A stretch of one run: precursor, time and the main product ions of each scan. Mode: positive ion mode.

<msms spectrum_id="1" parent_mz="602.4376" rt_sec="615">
<mz>602.436 225.073 317.167 365.134 490.312 179.067 600.427 161.055 599.475 319.187 411.281 261.106 243.084 491.316 337.200 488.295 281.137 177.088</mz>
<intensity>100 65 46 41 40 23 22 22 20 17 16 15 14 13 11 11 11 10</intensity>
</msms>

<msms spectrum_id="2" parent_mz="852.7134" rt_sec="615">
<mz>283.260 852.710 284.263 133.081 337.100 783.570 239.161 850.693 89.054 255.231 177.109 849.678 177.161 784.588 127.142 221.139 835.686 291.230</mz>
<intensity>100 31 27 10 9 9 9 8 7 7 7 7 6 5 5 5 5 5</intensity>
</msms>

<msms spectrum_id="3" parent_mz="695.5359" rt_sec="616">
<mz>695.543 320.147 693.502 321.151 227.197 325.270 377.330 693.564 692.501 292.148 274.138 302.133 256.130 228.134 376.210 337.100 215.191 413.312</mz>
<intensity>100 67 34 18 18 12 12 11 11 10 9 9 8 7 7 7 7 6</intensity>
</msms>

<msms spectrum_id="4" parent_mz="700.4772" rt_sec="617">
<mz>700.478 697.560 698.564 320.149 262.248 309.283 640.452 337.098 364.257 696.538 263.255 321.154 163.071 184.076 419.243 641.460 193.158 177.086</mz>
<intensity>100 38 30 28 26 10 10 9 9 8 8 7 6 6 6 6 6 6</intensity>
</msms>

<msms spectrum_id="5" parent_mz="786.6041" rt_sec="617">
<mz>184.071 309.277 786.614 784.577 365.136 260.239 783.592 604.535 93.069 328.328 445.224 588.537 276.231 185.073 337.105 262.222 346.161 782.585</mz>
<intensity>100 31 24 23 22 20 17 16 13 12 9 9 8 7 7 7 7 7</intensity>
</msms>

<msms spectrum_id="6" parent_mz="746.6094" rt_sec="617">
<mz>184.070 309.276 746.600 185.077 743.595 312.296 310.280 385.278 605.543 743.563 164.008 311.299 743.494 744.846 438.298 742.581 337.110 124.995</mz>
<intensity>100 26 11 7 6 6 6 5 5 5 4 4 4 4 4 4 4 3</intensity>
</msms>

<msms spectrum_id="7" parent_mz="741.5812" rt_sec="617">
<mz>741.587 739.570 337.100 184.070 233.173 175.130 309.273 599.502 115.072 117.085 248.233 313.267 738.630 409.270 157.120 293.174 737.530 146.977</mz>
<intensity>100 63 22 16 13 12 11 9 9 8 8 8 8 7 7 7 7 6</intensity>
</msms>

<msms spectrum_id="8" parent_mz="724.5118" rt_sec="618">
<mz>233.172 283.262 175.128 505.332 157.119 621.417 117.086 679.463 186.121 447.290 291.216 215.140 99.077 622.422 563.373 438.283 184.070 273.185</mz>
<intensity>100 95 92 85 75 69 63 60 56 53 49 46 45 42 40 39 38 36</intensity>
</msms>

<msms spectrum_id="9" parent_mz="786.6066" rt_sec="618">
<mz>184.070 309.276 786.606 473.359 365.134 783.598 784.595 445.232 337.096 167.140 784.544 445.334 404.351 588.526 420.382 328.316 260.239 571.528</mz>
<intensity>100 47 30 30 23 23 20 17 17 10 8 8 7 7 7 7 7 7</intensity>
</msms>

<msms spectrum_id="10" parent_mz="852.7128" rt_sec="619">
<mz>283.260 852.705 284.266 782.563 327.288 123.077 271.260 285.267 134.086 229.142 850.538 297.247 850.624 654.480 210.044 543.403 486.364 850.572</mz>
<intensity>100 34 27 13 7 6 6 6 6 6 5 5 5 5 5 5 5 5</intensity>
</msms>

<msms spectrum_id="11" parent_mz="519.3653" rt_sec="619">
<mz>233.111 519.365 235.129 171.133 407.240 234.113 218.119 295.116 181.046 517.381 236.134 255.234 337.102 503.345 160.116 177.083 172.136 125.091</mz>
<intensity>100 78 47 45 34 16 10 8 8 8 7 7 7 6 6 6 6 6</intensity>
</msms>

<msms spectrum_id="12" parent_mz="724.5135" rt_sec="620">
<mz>283.263 233.171 447.285 117.087 679.464 175.131 505.330 115.070 496.332 186.122 284.263 389.251 621.418 721.638 291.217 722.631 157.117 195.147</mz>
<intensity>100 91 67 65 62 61 60 57 53 51 50 48 47 39 39 37 35 35</intensity>
</msms>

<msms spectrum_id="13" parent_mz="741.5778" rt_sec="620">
<mz>741.583 739.572 117.086 184.071 621.413 679.443 337.103 233.176 157.123 563.386 395.365 683.502 447.286 389.245 738.510 739.494 177.107 291.220</mz>
<intensity>100 60 17 15 15 11 10 10 10 9 9 9 8 8 8 8 7 7</intensity>
</msms>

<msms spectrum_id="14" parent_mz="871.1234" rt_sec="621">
<mz>871.119 233.173 175.129 505.335 868.698 868.658 186.122 291.214 869.606 795.536 157.122 117.086 563.372 447.298 302.210 244.164 679.463 621.421</mz>
<intensity>100 82 74 56 50 42 41 40 39 37 36 34 33 29 27 27 27 26</intensity>
</msms>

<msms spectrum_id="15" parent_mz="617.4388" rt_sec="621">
<mz>617.439 333.164 615.446 614.441 336.222 393.357 334.167 411.363 337.107 339.253 502.320 253.210 331.149 311.286 145.097 362.337 215.183 335.221</mz>
<intensity>100 23 18 16 8 8 7 7 7 6 5 5 4 4 4 4 4 4</intensity>
</msms>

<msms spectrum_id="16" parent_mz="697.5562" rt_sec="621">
<mz>697.556 695.542 320.150 695.485 262.248 337.272 95.044 387.255 321.148 267.267 337.110 695.442 183.097 417.236 195.146 149.094 519.497 367.275</mz>
<intensity>100 61 20 7 6 5 5 5 5 4 4 4 4 4 4 4 4 4</intensity>
</msms>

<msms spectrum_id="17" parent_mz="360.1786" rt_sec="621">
<mz>105.030 163.070 106.034 164.073 169.090 215.157 251.182 160.071 184.885 268.290</mz>
<intensity>100 54 17 3 3 3 3 3 3 2</intensity>
</msms>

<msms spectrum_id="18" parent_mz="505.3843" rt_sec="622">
<mz>505.383 503.463 503.341 161.139 149.128 338.095 165.131 107.085 148.122 191.121 283.265 335.181 365.134 268.154 369.000 260.127 387.299 436.388</mz>
<intensity>100 10 8 7 7 6 5 5 5 5 5 5 5 4 4 4 4 4</intensity>
</msms>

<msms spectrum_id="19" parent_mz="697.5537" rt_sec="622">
<mz>697.554 695.543 387.246 320.141 694.518 262.251 695.750 263.252 695.447 151.110 297.259 302.139 153.084 241.205 280.259 377.220 95.080 321.149</mz>
<intensity>100 54 6 6 6 5 5 5 5 5 4 4 3 3 3 3 3 3</intensity>
</msms>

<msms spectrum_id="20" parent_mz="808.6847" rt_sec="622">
<mz>283.261 284.265 808.682 184.072 805.573 806.569 133.082 806.531 365.139 337.102 237.148 555.333 241.218 146.979 199.127 139.104 609.450 728.482</mz>
<intensity>100 27 17 14 6 6 5 5 4 4 4 4 4 4 3 3 3 3</intensity>
</msms>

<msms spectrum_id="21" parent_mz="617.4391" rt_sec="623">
<mz>617.440 614.437 615.417 615.450 333.164 502.307 277.212 331.147 390.188 334.165 317.170 347.223 303.199 179.137 614.746 337.212 101.092 171.121</mz>
<intensity>100 38 29 24 21 18 9 7 7 6 6 6 5 5 5 5 5 4</intensity>
</msms>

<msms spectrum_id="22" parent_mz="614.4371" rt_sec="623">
<mz>614.436 293.173 331.151 502.313 333.160 195.095 424.370 149.090 275.161 390.185 611.485 111.078 502.261 612.427 111.114 558.376 109.099 165.161</mz>
<intensity>100 43 32 30 17 13 13 13 11 11 10 10 9 9 8 8 8 8</intensity>
</msms>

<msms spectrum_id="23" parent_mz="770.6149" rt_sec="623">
<mz>770.617 184.070 199.167 283.271 768.570 767.558 709.510 768.533 226.950 710.524 293.209 459.349 627.534 768.393 766.679 427.328 737.532 629.489</mz>
<intensity>100 77 19 15 15 14 13 13 12 12 10 10 9 9 9 9 8 8</intensity>
</msms>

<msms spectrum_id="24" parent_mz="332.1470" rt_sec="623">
<mz>149.056 105.029 150.058 106.031 92.053 147.135 115.051</mz>
<intensity>100 76 11 6 4 3 3</intensity>
</msms>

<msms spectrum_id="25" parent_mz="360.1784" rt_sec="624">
<mz>105.029 163.074 164.073 119.082 201.082 106.044 225.103 106.027 106.904 77.035 297.133 165.076 161.070 358.257 357.295 223.097 106.064</mz>
<intensity>100 44 13 5 3 3 3 3 3 3 3 3 3 2 2 2 2</intensity>
</msms>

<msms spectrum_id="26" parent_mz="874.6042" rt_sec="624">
<mz>871.627 871.126 874.612 872.125 175.128 157.119 621.414 505.331 215.146 186.121 563.373 244.162 679.462 795.549 680.461 872.633 233.174 115.072</mz>
<intensity>100 97 96 69 59 43 40 38 37 36 35 33 32 30 30 28 28 26</intensity>
</msms>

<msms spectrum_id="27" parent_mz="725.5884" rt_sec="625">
<mz>725.588 117.087 233.172 438.286 505.332 722.648 679.464 467.307 723.537 621.428 175.126 563.371 447.287 468.817 199.161 115.072 186.118 723.594</mz>
<intensity>100 15 13 13 12 11 10 10 10 9 9 8 8 7 7 7 6 6</intensity>
</msms>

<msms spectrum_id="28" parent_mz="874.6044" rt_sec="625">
<mz>874.604 871.123 871.629 186.121 872.126 215.141 233.175 505.341 621.417 679.460 175.129 563.373 273.189 244.160 159.136 331.224 157.123 737.505</mz>
<intensity>100 69 65 49 47 47 42 29 27 25 24 24 22 21 21 20 19 19</intensity>
</msms>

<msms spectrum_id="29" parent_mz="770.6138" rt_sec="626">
<mz>770.616 184.070 199.169 284.262 768.574 146.980 768.625 710.514 563.531 627.535 337.108 767.622 123.112 340.304 709.517 283.261 707.510 725.496</mz>
<intensity>100 64 22 19 19 15 12 12 10 10 10 9 8 8 8 8 7 7</intensity>
</msms>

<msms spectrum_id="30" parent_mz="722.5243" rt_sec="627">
<mz>283.261 720.631 284.262 184.069 233.172 175.130 621.419 505.338 99.076 447.287 117.086 563.373 720.514 199.164 389.250 719.573 176.131 367.261</mz>
<intensity>100 33 16 15 14 12 9 9 7 7 7 6 5 5 4 4 4 4</intensity>
</msms>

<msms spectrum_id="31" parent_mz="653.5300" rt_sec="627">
<mz>337.103 653.535 651.516 338.104 339.123 337.238</mz>
<intensity>100 33 29 20 2 2</intensity>
</msms>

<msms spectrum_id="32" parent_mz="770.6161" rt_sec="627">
<mz>184.069 770.616 199.164 768.574 283.260 164.005 709.513 412.360 767.566 768.653 710.528 711.508 277.209 586.519 606.547 421.349 87.093 241.220</mz>
<intensity>100 46 13 11 10 8 7 7 7 6 6 6 6 5 5 4 4 4</intensity>
</msms>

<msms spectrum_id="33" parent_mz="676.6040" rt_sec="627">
<mz>365.134 283.261 337.104 284.265 366.136 338.108 673.454 674.478 673.500 525.355 283.350 365.219 159.113 363.200 380.295 265.214 239.155 277.197</mz>
<intensity>100 59 58 14 9 8 6 4 3 3 2 2 2 2 2 2 2 2</intensity>
</msms>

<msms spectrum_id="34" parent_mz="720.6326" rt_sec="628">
<mz>283.261 284.265 184.070 117.085 175.130 563.374 717.493 447.292 505.326 679.455 389.247 233.172 718.583 718.489 100.079 621.411 283.163 115.070</mz>
<intensity>100 26 18 7 7 6 6 6 5 5 5 4 4 4 3 3 3 3</intensity>
</msms>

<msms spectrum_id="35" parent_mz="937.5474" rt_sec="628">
<mz>937.551 935.537 307.261 161.111 934.688 350.265 933.649 854.571 309.272 308.268 395.024 934.623 935.689 582.261 413.029 903.682 853.573 365.134</mz>
<intensity>100 41 14 5 5 4 4 4 4 4 3 3 3 3 3 3 3 3</intensity>
</msms>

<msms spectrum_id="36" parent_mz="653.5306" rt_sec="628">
<mz>337.102 653.530 338.106 651.515 339.110</mz>
<intensity>100 25 24 19 4</intensity>
</msms>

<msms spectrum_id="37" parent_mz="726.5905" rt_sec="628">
<mz>726.590 199.166 447.293 505.323 723.549 438.289 724.528 496.822 409.267 339.287 185.152 175.129 293.206 467.298 467.820 285.270 227.194 525.340</mz>
<intensity>100 52 28 25 19 19 18 17 17 16 14 14 14 13 13 13 12 11</intensity>
</msms>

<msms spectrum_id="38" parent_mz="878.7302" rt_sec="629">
<mz>309.275 878.738 875.099 874.599 875.618 874.098 809.600 561.415 365.135 310.274 874.658 876.624 811.510 337.092 111.115 117.088 876.127 365.090</mz>
<intensity>100 25 25 20 19 15 14 11 10 10 10 9 9 9 8 8 8 7</intensity>
</msms>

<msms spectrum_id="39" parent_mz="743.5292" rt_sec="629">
<mz>741.575 184.070 309.276 175.127 244.165 621.406 117.085 233.172 505.334 447.290 310.278 737.509 563.371 186.119 273.178 739.511 678.602 337.109</mz>
<intensity>100 94 80 40 35 30 30 30 22 19 19 18 18 18 17 17 16 16</intensity>
</msms>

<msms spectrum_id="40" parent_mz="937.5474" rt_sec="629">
<mz>937.548 935.529 307.259 395.021 396.029 117.088 935.622 289.250 469.090 526.167 409.274 414.039 656.284 365.131 554.383 380.241 935.422 113.127</mz>
<intensity>100 24 14 5 5 4 4 4 4 3 3 3 3 2 2 2 2 2</intensity>
</msms>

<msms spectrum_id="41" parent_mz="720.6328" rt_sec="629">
<mz>283.260 284.263 184.069 117.087 718.485 447.295 717.489 389.244 175.129 291.209 563.377 505.341 233.168 621.405 720.626 438.281 679.447 285.271</mz>
<intensity>100 29 22 7 6 5 5 5 5 5 5 5 5 4 4 4 4 3</intensity>
</msms>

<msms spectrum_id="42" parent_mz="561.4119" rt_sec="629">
<mz>561.411 559.514 559.399 559.432 467.810 227.207 305.180 363.163 559.180 191.177 121.097 185.150 98.121 282.273 190.014 207.128 267.134 383.363</mz>
<intensity>100 47 18 12 9 9 8 7 7 7 6 5 5 5 5 5 5 5</intensity>
</msms>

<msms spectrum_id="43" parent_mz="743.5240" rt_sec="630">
<mz>309.277 741.584 184.069 621.414 175.126 157.120 496.329 738.488 115.071 563.363 467.309 505.336 117.088 244.163 337.102 740.541 679.454 233.175</mz>
<intensity>100 93 72 43 32 29 26 23 22 21 21 20 19 18 18 18 17 17</intensity>
</msms>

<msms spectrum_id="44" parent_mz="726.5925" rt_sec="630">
<mz>726.589 199.165 337.103 679.457 467.804 233.174 505.337 622.418 175.129 563.376 447.296 335.198 496.330 525.365 467.302 724.547 409.763 723.531</mz>
<intensity>100 23 19 14 13 12 11 11 11 9 9 9 9 8 8 8 8 8</intensity>
</msms>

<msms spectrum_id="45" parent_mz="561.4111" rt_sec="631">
<mz>561.411 559.516 559.398 275.119 255.226 277.138 353.341 165.160 299.304 133.092 310.309 297.258 558.383 227.196 559.348 95.081 99.075 359.204</mz>
<intensity>100 52 14 9 7 7 6 6 6 6 5 5 5 5 4 4 4 4</intensity>
</msms>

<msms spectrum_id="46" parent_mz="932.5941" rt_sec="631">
<mz>469.092 413.033 395.022 525.157 467.079 411.019 581.221 526.154 711.362 841.485 929.659 656.291 393.004 655.297 929.744 589.445 842.492 930.749</mz>
<intensity>100 87 83 60 51 46 35 33 31 28 27 27 26 24 19 18 16 15</intensity>
</msms>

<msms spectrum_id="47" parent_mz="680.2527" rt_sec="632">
<mz>365.133 337.103 366.135 338.106 283.259 367.136 284.265 199.164 677.481</mz>
<intensity>100 46 23 9 9 3 3 3 2</intensity>
</msms>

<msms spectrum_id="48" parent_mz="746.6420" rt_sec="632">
<mz>309.274 184.071 310.279 311.289 744.843 337.099 746.639 385.274 743.583 744.589 447.296 744.494 438.291 679.454 186.071 505.339 467.298 307.262</mz>
<intensity>100 80 31 26 15 15 11 10 10 8 7 7 6 6 6 6 5 5</intensity>
</msms>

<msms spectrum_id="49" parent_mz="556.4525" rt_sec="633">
<mz>209.113 191.104 181.122 167.101 210.116 175.102 149.097 133.094 301.171 121.094 125.059 191.131 97.062 193.117 97.101 437.330 79.050 521.414</mz>
<intensity>100 35 23 22 21 17 17 14 13 12 11 11 11 11 10 10 10 10</intensity>
</msms>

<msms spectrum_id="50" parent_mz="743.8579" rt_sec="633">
<mz>309.275 741.581 184.070 117.086 337.097 175.131 233.171 447.290 157.121 679.459 505.326 737.497 234.175 605.547 741.503 389.246 310.277 438.289</mz>
<intensity>100 77 56 50 39 35 34 28 26 26 25 25 21 20 19 19 18 16</intensity>
</msms>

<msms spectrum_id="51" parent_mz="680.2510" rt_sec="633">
<mz>365.133 337.102 366.136 283.260 338.103 199.166 284.265 367.137 339.106 677.502</mz>
<intensity>100 45 29 10 9 4 4 3 3 2</intensity>
</msms>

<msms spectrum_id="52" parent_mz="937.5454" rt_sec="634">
<mz>937.547 307.261 935.528 413.035 396.031 395.016 933.694 183.202 308.263 239.155 526.152 323.254 934.606 232.122 655.482 934.747 469.095 582.212</mz>
<intensity>100 16 16 13 9 8 7 6 6 6 5 5 4 4 4 4 4 4</intensity>
</msms>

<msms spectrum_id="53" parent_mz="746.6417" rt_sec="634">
<mz>309.276 184.070 310.281 311.292 744.835 746.635 337.102 385.273 380.243 307.261 679.457 744.547 177.107 742.582 389.243 744.495 737.486 467.308</mz>
<intensity>100 50 19 15 13 9 8 8 7 7 6 6 6 6 5 5 5 5</intensity>
</msms>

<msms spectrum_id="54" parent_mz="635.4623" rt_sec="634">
<mz>211.090 617.450 635.461 618.455 283.262 633.445 199.164 251.130 337.096 212.097 632.472 135.111 284.258 377.300 341.206 155.066 326.204 183.102</mz>
<intensity>100 99 75 22 20 19 18 12 9 8 8 8 7 7 7 7 7 6</intensity>
</msms>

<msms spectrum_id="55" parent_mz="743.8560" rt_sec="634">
<mz>309.277 175.131 741.582 184.072 117.086 447.292 157.119 233.170 337.096 737.491 539.432 505.336 115.072 506.334 227.124 679.462 415.230 186.119</mz>
<intensity>100 62 60 39 35 34 34 31 28 28 21 20 20 19 19 17 16 16</intensity>
</msms>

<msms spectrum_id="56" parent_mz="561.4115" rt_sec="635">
<mz>561.411 559.516 559.391 275.117 310.308 282.274 526.346 89.071 251.113 349.196 558.423 159.131 279.158 437.330 249.156 316.288 559.336 430.907</mz>
<intensity>100 20 4 3 3 3 2 2 2 2 1 1 1 1 1 1 1 1</intensity>
</msms>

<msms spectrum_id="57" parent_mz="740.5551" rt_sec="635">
<mz>233.173 737.496 175.130 117.087 157.117 447.292 505.333 215.145 291.215 273.180 737.562 679.473 738.541 581.409 337.104 367.260 622.414 621.415</mz>
<intensity>100 75 70 68 54 50 43 41 33 31 25 25 25 23 23 22 22 21</intensity>
</msms>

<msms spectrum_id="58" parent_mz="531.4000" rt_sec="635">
<mz>233.114 277.167 185.154 149.129 317.238 267.133 529.367 257.991 258.117 432.337 159.116 234.113 189.156 248.153 274.146 216.133 191.058 514.496</mz>
<intensity>100 16 11 11 11 10 10 9 9 9 9 9 8 8 8 7 7 7</intensity>
</msms>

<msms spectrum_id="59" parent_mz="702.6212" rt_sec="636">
<mz>309.276 365.133 699.554 311.296 700.484 310.277 699.492 417.225 307.262 700.560 171.115 337.099 545.421 191.179 184.067 700.376 592.386 308.267</mz>
<intensity>100 49 36 36 27 16 15 13 12 12 9 9 9 8 8 8 8 7</intensity>
</msms>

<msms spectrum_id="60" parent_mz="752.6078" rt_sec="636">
<mz>752.603 750.521 749.519 311.294 133.085 209.120 337.099 750.618 297.166 181.122 308.263 749.644 749.603 312.295 615.514 617.379 299.287 168.035</mz>
<intensity>100 50 36 29 25 22 15 14 14 12 11 11 11 10 10 10 9 9</intensity>
</msms>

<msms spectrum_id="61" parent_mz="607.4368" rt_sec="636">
<mz>607.437 389.261 133.093 209.112 365.130 395.360 227.199 505.327 605.443 605.513 313.269 337.272 190.119 467.295 326.282 175.126 154.096 123.117</mz>
<intensity>100 18 16 15 14 13 13 13 12 12 11 10 10 9 9 9 9 8</intensity>
</msms>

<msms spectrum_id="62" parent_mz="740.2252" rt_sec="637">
<mz>117.086 233.170 447.291 175.128 115.070 679.463 157.119 599.503 621.421 738.590 407.304 186.122 737.513 505.342 409.265 291.217 558.417 206.137</mz>
<intensity>100 82 58 54 41 37 33 32 30 29 28 27 26 26 24 22 21 21</intensity>
</msms>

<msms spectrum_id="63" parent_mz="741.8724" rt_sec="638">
<mz>233.173 175.131 117.088 679.454 186.120 157.118 621.417 115.069 215.144 447.289 737.509 309.281 505.339 467.306 739.565 184.072 302.207 99.078</mz>
<intensity>100 78 69 57 53 49 47 45 39 39 37 31 31 31 30 27 25 25</intensity>
</msms>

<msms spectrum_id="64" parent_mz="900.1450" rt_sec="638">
<mz>897.659 900.133 117.086 233.171 898.178 175.130 244.163 738.509 302.207 235.158 159.137 157.118 853.599 563.386 101.091 291.211 896.735 505.337</mz>
<intensity>100 88 73 71 58 54 48 45 44 35 33 33 33 31 31 31 28 23</intensity>
</msms>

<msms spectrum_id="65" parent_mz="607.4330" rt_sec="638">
<mz>607.430 605.476 337.271 447.282 605.427 505.338 503.334 115.073 209.113 313.268 175.129 233.167 117.091 273.187 197.079 448.289 389.246 227.197</mz>
<intensity>100 33 18 17 16 13 12 11 11 11 10 10 9 9 9 9 8 8</intensity>
</msms>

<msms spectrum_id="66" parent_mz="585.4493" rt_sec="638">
<mz>411.360 412.365 301.177 282.278 397.353 283.270 131.078 317.180 231.152 127.105 217.128 313.194 303.155 268.159 415.276 295.240 153.086 583.443</mz>
<intensity>100 37 18 14 13 11 10 10 10 9 9 9 9 8 8 8 8 8</intensity>
</msms>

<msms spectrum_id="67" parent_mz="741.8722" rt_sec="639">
<mz>175.129 233.170 115.072 117.087 505.329 447.294 157.119 621.411 679.458 737.493 291.213 739.611 244.159 389.254 563.376 739.565 738.520 309.275</mz>
<intensity>100 76 55 53 42 42 41 37 35 32 31 31 28 27 26 24 22 21</intensity>
</msms>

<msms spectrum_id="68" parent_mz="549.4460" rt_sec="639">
<mz>549.448 199.164 337.102 547.431 321.249 133.062 123.077 265.140 277.211 335.232 184.073 293.200 338.106 151.144 474.346 419.375 339.095 365.123</mz>
<intensity>100 37 29 22 13 10 10 10 9 8 8 8 8 7 7 7 6 6</intensity>
</msms>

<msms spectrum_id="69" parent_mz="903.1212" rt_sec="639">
<mz>903.126 900.646 900.153 901.152 175.128 117.083 389.252 244.163 899.668 186.119 679.457 233.170 768.591 563.375 157.119 447.298 854.579 899.614</mz>
<intensity>100 81 46 43 38 34 27 21 20 20 19 19 18 16 16 16 13 13</intensity>
</msms>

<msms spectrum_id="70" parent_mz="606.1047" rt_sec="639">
<mz>603.453 505.331 117.085 365.127 389.253 366.134 175.129 227.199 447.294 563.373 233.171 209.107 261.111 390.261 604.451 487.348 291.215 602.444</mz>
<intensity>100 64 62 59 54 46 43 43 41 40 38 35 29 28 27 25 24 24</intensity>
</msms>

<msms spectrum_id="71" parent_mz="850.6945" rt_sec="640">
<mz>307.261 850.698 283.264 289.252 133.084 782.557 309.271 333.279 847.605 323.255 308.275 365.130 271.260 315.287 439.354 135.116 783.558 285.266</mz>
<intensity>100 18 15 13 11 9 9 8 8 8 7 7 7 7 6 6 6 6</intensity>
</msms>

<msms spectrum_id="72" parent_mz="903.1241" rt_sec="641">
<mz>903.126 900.643 900.153 117.088 233.172 621.416 737.498 273.186 215.146 901.141 853.583 795.540 899.650 157.121 186.117 159.135 561.407 505.333</mz>
<intensity>100 96 44 27 25 24 23 23 21 21 20 19 19 18 18 17 16 16</intensity>
</msms>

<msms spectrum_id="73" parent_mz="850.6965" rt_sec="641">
<mz>307.260 308.263 283.262 323.256 309.272 850.696 183.208 615.490 847.608 177.107 848.687 371.234 635.468 233.019 847.572 245.225 365.131 195.145</mz>
<intensity>100 26 26 23 17 12 11 9 8 8 7 7 7 6 6 6 6 6</intensity>
</msms>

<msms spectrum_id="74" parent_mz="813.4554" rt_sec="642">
<mz>499.338 337.101 500.338 811.629 634.582 184.070 652.586 338.108 653.596 278.245 501.359 381.175 283.261 377.210 635.590 227.199 613.493 677.471</mz>
<intensity>100 34 28 24 11 10 7 7 7 6 5 5 4 4 3 3 3 3</intensity>
</msms>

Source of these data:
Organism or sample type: Homo sapiens
Mass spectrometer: maXis
Study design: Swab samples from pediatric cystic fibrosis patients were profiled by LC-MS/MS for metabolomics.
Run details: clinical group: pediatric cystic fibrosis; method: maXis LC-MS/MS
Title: Pediatric CF samples
